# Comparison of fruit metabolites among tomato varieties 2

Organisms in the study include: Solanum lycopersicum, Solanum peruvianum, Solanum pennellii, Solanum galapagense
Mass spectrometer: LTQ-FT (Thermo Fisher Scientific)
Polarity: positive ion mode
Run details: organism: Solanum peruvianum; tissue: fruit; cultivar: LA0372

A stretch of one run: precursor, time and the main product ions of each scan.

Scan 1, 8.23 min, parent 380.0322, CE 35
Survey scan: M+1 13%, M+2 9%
311.989 100

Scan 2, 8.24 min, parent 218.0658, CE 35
208.797 9
200.232 100
197.069 4
190.113 26
182.140 8
177.181 8
176.205 15
175.065 7
174.130 4
172.079 41
156.107 9
154.857 7
154.154 68
142.171 5
120.082 4
112.059 4
98.086 6

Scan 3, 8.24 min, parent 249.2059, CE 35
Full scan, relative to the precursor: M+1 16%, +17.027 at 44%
231.011 8
173.011 100
115.029 34
101.049 7

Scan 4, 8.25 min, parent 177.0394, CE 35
158.947 4
141.004 100
129.127 7
95.049 5

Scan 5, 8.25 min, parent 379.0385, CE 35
310.929 100
309.945 32

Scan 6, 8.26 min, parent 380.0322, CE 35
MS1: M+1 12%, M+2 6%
311.907 100

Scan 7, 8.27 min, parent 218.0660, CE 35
209.087 8
201.175 20
200.145 100
190.239 3
181.966 8
177.046 4
175.089 3
173.913 4
172.189 59
156.120 22
154.147 59
124.131 4

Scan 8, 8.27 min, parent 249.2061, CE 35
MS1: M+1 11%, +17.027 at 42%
231.104 10
175.004 7
173.000 100
117.055 13
115.031 33
101.066 6

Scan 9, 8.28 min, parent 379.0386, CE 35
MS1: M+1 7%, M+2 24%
311.041 100
309.978 31

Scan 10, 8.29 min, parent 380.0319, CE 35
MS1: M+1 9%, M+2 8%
311.962 100

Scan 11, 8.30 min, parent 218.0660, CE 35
201.081 14
200.183 100
197.026 8
190.103 14
183.127 4
181.828 27
176.902 7
175.908 5
172.102 61
161.057 7
160.060 4
156.136 23
155.080 4
154.166 67
150.084 4
116.129 4
112.058 8

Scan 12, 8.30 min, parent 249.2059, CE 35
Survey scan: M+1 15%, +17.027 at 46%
231.010 9
175.075 8
173.077 100
117.159 14
115.085 34

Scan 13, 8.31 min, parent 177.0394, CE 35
158.949 4
140.996 100
129.097 8
95.070 5

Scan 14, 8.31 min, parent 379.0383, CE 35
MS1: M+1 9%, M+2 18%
311.007 100
310.010 31

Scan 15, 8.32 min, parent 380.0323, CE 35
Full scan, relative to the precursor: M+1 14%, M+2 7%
311.951 100

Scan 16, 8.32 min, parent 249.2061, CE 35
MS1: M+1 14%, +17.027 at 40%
231.163 6
175.122 7
173.103 100
117.123 13
115.097 36
101.111 7

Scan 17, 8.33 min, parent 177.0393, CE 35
158.935 4
141.024 100
129.130 7
95.061 5

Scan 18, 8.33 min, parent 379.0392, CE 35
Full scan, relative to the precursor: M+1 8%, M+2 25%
311.000 100
310.129 40

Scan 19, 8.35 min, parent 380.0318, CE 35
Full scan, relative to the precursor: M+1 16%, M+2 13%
311.958 100

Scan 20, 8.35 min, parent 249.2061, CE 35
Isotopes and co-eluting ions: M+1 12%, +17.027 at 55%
231.128 14
213.243 3
203.081 5
193.229 6
191.080 3
174.977 12
173.123 100
117.137 17
114.945 31
101.029 8

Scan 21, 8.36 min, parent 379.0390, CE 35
310.952 100
310.041 35

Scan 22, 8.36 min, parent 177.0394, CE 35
158.853 5
141.017 100
129.135 7
95.089 6

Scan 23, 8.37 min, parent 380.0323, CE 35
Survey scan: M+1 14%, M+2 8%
311.935 100

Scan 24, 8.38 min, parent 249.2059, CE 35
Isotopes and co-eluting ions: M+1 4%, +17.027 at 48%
231.186 10
175.013 7
173.043 100
117.089 13
114.978 31
101.113 6

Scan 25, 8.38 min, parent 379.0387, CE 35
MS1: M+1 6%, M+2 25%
310.968 100
309.956 32

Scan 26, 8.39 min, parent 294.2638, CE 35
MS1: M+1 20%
249.086 100

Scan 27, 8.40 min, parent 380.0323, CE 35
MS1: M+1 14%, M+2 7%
311.915 100

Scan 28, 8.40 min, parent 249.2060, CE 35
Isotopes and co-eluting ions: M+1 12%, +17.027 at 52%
231.094 7
175.157 7
173.017 100
117.143 13
115.072 35
101.088 6

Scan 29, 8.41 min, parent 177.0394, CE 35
158.875 5
141.056 100
129.044 8
95.066 6

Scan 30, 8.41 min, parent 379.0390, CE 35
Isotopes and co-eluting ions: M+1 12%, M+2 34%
310.997 100
309.983 32
